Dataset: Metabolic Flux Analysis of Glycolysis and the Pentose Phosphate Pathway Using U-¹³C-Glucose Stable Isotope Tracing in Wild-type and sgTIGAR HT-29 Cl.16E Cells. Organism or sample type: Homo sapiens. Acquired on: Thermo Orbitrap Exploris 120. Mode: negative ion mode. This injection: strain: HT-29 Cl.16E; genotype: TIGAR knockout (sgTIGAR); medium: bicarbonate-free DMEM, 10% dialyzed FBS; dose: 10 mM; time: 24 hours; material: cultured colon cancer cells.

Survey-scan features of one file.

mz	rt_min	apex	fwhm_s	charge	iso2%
512.462	6.57	2.8e5	2	-	-
251.962	6.57	2.6e5	5	-	-
235.974	6.57	2.6e5	7	-	-
399.918	6.57	2.4e5	7	-	-
509.948	6.57	2.4e5	4	-	-
397.920	6.57	2.0e6	5	-	-
512.970	6.57	1.5e6	5	-	-
511.967	6.57	1.1e6	5	-	-
254.470	6.57	8.6e5	4	-	-
409.015	6.57	7.4e5	5	-	-
501.471	6.57	6.5e5	4	2	-
500.468	6.57	5.9e5	3	2	-
510.964	6.57	4.8e5	5	2	-
512.957	6.57	4.2e5	4	-	-
758.455	6.57	2.2e5	2	2	-
768.444	6.57	2.1e5	3	2	-
497.458	6.57	2.0e5	2	2	-
408.012	6.57	1.3e6	6	-	-
111.020	6.57	6.8e5	6	-	-
254.972	6.57	4.8e5	5	-	-
531.942	6.57	2.9e5	5	-	-
522.450	6.57	2.1e5	2	2	-
532.945	6.57	2.0e5	4	-	-
114.030	6.58	8.9e5	3	-	-
594.961	6.58	4.9e5	4	-	-
112.012	6.59	1.9e6	2	-	-
113.027	6.59	5.0e5	2	-	-
91.050	6.59	3.8e5	19	-	-
178.026	6.60	1.3e6	1	-	-
179.029	6.60	1.1e6	1	-	-
175.025	6.60	6.0e5	2	-	-
87.009	6.60	5.6e5	8	-	-
157.014	6.60	4.7e5	2	-	-
78.959	6.61	1.2e6	2	-	-
562.051	6.61	3.8e5	4	2	-
92.034	6.61	3.6e5	9	-	-
86.033	6.61	2.5e5	11	-	-
873.645	6.61	2.3e5	3	1	-
192.023	6.61	1.1e6	11	-	-
89.043	6.61	5.8e5	11	-	-
